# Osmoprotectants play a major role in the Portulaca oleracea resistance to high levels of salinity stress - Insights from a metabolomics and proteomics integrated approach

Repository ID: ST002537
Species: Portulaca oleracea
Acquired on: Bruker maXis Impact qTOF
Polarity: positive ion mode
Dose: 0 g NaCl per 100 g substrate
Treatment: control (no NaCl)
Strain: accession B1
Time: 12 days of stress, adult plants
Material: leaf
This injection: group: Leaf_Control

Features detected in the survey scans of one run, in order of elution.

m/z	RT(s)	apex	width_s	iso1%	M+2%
325.201	240	8.6e2	8	-	-
1071.269	240	7.8e2	7	-	-
339.345	240	1.2e3	88	-	-
899.717	241	1.1e3	8	-	-
773.588	241	1.8e3	14	-	-
914.727	241	8.6e2	7	-	-
289.288	242	1.2e3	7	-	-
739.536	242	1.0e3	5	-	-
884.747	242	9.5e2	7	-	-
483.327	242	9.2e2	6	-	-
432.280	242	8.0e2	5	-	-
897.141	242	9.5e2	21	-	-
797.912	243	9.2e2	11	-	-
720.550	243	1.3e3	3	-	-
587.358	243	1.0e3	5	-	-
898.714	244	1.9e3	9	-	-
467.349	244	1.8e3	8	-	-
484.331	244	1.4e3	10	-	-
433.331	244	1.1e3	14	-	-
812.614	244	8.8e2	7	-	-
483.380	244	1.4e3	9	-	-
427.358	244	1.3e3	8	-	-
307.299	244	1.2e3	12	-	-
913.703	244	9.5e2	7	-	-
778.232	244	9.0e2	2	-	-
448.385	244	7.9e2	6	-	-
938.569	245	1.0e3	6	-	-
998.751	245	1.0e3	12	82	-
720.542	245	1.7e3	10	-	-
810.595	245	1.1e3	12	-	-
868.121	245	1.0e3	33	-	-
441.369	245	8.9e2	8	-	-
974.610	245	8.3e2	6	-	-
502.336	246	1.2e3	10	-	-
619.529	246	8.5e2	4	-	-
310.201	246	8.2e2	24	-	-
839.100	246	1.1e3	21	-	-
937.566	246	1.1e3	9	-	-
615.496	246	9.8e2	9	-	-
794.610	246	8.2e2	4	-	-
431.241	246	8.0e2	12	-	-
324.152	247	1.0e3	5	-	-
700.842	247	9.7e2	23	-	-
634.531	247	9.4e2	7	-	-
874.967	248	1.0e3	6	-	-
797.243	248	8.0e2	13	-	-
306.894	248	7.9e2	8	-	-
897.140	248	1.1e3	16	-	-
955.183	248	9.8e2	42	-	-
906.623	249	1.4e3	6	-	-
875.298	249	8.0e2	3	-	-
345.133	249	1.2e3	7	-	-
299.257	249	9.9e2	12	-	-
371.228	249	8.2e2	6	-	-
739.869	249	7.8e2	6	-	-
654.602	250	9.8e2	8	-	-
505.853	250	9.7e2	44	-	-
299.161	250	8.5e2	10	-	-
984.204	250	8.8e2	2	-	-
810.079	250	8.0e2	10	-	-
693.996	250	7.9e2	4	-	-
797.911	251	8.3e2	12	-	-
762.501	251	1.3e3	9	-	-
798.598	251	1.0e3	4	-	-
661.814	251	9.2e2	20	-	-
799.543	252	1.3e3	11	-	-
764.598	252	1.2e3	13	-	-
938.676	252	1.2e3	9	89	-
300.896	252	1.1e3	6	-	-
308.194	252	1.1e3	14	-	-
664.462	252	9.4e2	6	-	-
761.225	252	7.9e2	3	-	-
778.231	253	1.0e3	17	-	-
406.329	253	8.4e2	11	-	-
489.806	253	1.5e3	26	-	-
397.274	253	1.1e3	6	-	-
896.640	254	1.0e3	34	-	-
531.850	254	9.5e2	4	-	-
806.573	254	9.2e2	6	-	-
719.855	254	9.2e2	13	-	-
934.514	254	8.8e2	7	-	-
760.219	254	8.6e2	5	-	-
753.548	255	1.3e3	9	60	-
769.520	255	1.1e3	5	-	-
509.396	255	1.5e3	9	-	-
761.281	255	9.7e2	2	-	-
1012.724	255	8.0e2	5	-	-
430.243	256	1.8e3	28	-	-
471.440	256	1.5e3	7	-	-
758.883	256	1.2e3	10	-	-
315.156	256	1.0e3	37	-	-
817.261	256	9.0e2	12	-	-
894.314	256	7.9e2	20	-	-
297.878	256	7.8e2	5	-	-
300.897	256	8.6e2	4	-	-
471.795	257	1.4e3	3	-	-
409.402	257	9.5e2	6	-	-
472.444	257	8.6e2	6	-	-
526.430	257	8.0e2	11	-	-
449.394	258	1.3e3	7	-	-
465.370	258	8.0e2	4	-	-
815.636	258	1.0e3	29	-	-
324.151	258	8.0e2	10	-	-
907.521	259	1.0e3	9	59	-
313.273	259	9.7e2	8	-	-
984.706	259	9.0e2	3	-	-
336.928	259	8.3e2	9	-	-
700.508	259	8.6e2	7	-	-
304.896	260	1.4e3	132	-	-
814.632	260	1.2e3	31	-	-
905.576	260	1.0e3	9	-	-
778.564	260	9.6e2	22	-	-
985.620	260	8.9e2	4	-	-
757.557	260	9.6e2	9	-	-
393.295	261	1.6e3	58	-	-
415.356	261	1.0e3	9	-	-
816.591	261	8.8e2	7	-	-
874.969	261	8.0e2	3	-	-
354.284	261	9.4e2	3	-	-
955.684	261	9.2e2	3	-	-
306.895	261	8.9e2	4	-	-
817.258	262	1.1e3	8	-	-
819.579	262	1.4e3	28	-	-
835.563	262	1.3e3	11	-	-
661.815	262	8.4e2	7	-	-
1012.724	262	8.3e2	24	-	-
781.057	262	7.8e2	7	-	-
838.597	262	7.8e2	7	-	-
820.586	263	1.3e3	16	-	-
798.598	263	1.1e3	13	-	-
325.200	263	9.7e2	6	-	-
642.797	263	9.5e2	5	-	-
681.160	264	1.2e3	6	-	-
431.384	264	8.9e2	5	-	-
766.536	264	9.0e2	11	-	-
746.560	264	8.9e2	3	-	-
722.514	264	8.5e2	22	-	-
821.587	265	1.0e3	16	-	-
700.507	265	9.4e2	9	-	-
719.853	265	9.1e2	7	-	-
876.569	266	1.4e3	16	63	-
810.587	266	1.4e3	21	-	-
758.883	266	1.1e3	11	-	-
324.153	266	8.4e2	2	-	-
368.883	266	7.8e2	12	-	-
717.598	266	9.3e2	7	-	-
300.895	267	1.2e3	12	-	-
431.241	267	1.0e3	21	-	-
345.134	267	9.0e2	8	-	-
739.204	267	7.8e2	5	-	-
803.592	267	1.3e3	21	-	-
486.306	268	1.1e3	45	-	-
371.101	268	8.8e2	10	-	-
378.899	268	8.5e2	19	-	-
716.594	268	1.4e3	11	-	-
308.192	269	9.4e2	10	-	-
310.202	269	1.1e3	5	-	-
436.277	269	1.1e3	50	-	-
804.596	269	1.0e3	15	-	-
720.189	269	9.8e2	36	80	-
446.370	270	1.2e3	10	-	-
739.872	270	9.2e2	9	-	-
959.964	270	8.0e2	7	-	-
550.628	270	7.7e2	7	-	-
839.601	270	9.0e2	5	-	-
1071.265	270	8.8e2	6	-	-
367.112	270	7.9e2	14	-	-
471.794	271	1.1e3	5	-	-
397.270	271	1.0e3	18	-	-
746.594	271	9.7e2	14	-	-
661.813	271	9.0e2	25	-	-
816.590	271	8.4e2	13	-	-
824.556	271	1.5e3	18	-	-
984.203	271	9.2e2	20	-	-
752.037	271	8.6e2	20	-	-
693.492	271	8.4e2	3	-	-
325.200	272	1.2e3	8	-	-
295.299	272	9.8e2	6	-	-
345.137	272	9.7e2	14	-	-
299.161	272	9.7e2	10	-	-
719.853	272	8.2e2	11	-	-
534.414	273	1.2e3	9	-	-
820.571	273	1.0e3	5	-	-
493.422	274	1.4e3	8	-	-
797.244	274	1.0e3	14	-	-
509.396	274	9.9e2	7	-	-
748.585	274	9.5e2	10	-	-
751.535	274	9.4e2	16	-	-
468.389	274	7.9e2	13	-	-
353.266	274	1.5e3	15	-	-
954.683	274	1.4e3	78	-	-
372.319	274	1.0e3	42	-	-
797.913	274	9.9e2	20	-	-
875.302	275	1.0e3	22	-	-
494.470	275	7.8e2	2	-	-
739.202	275	9.7e2	8	-	-
1013.223	275	8.8e2	11	-	-
518.441	275	8.2e2	5	-	-
693.493	275	8.0e2	7	-	-
432.282	275	7.7e2	5	-	-
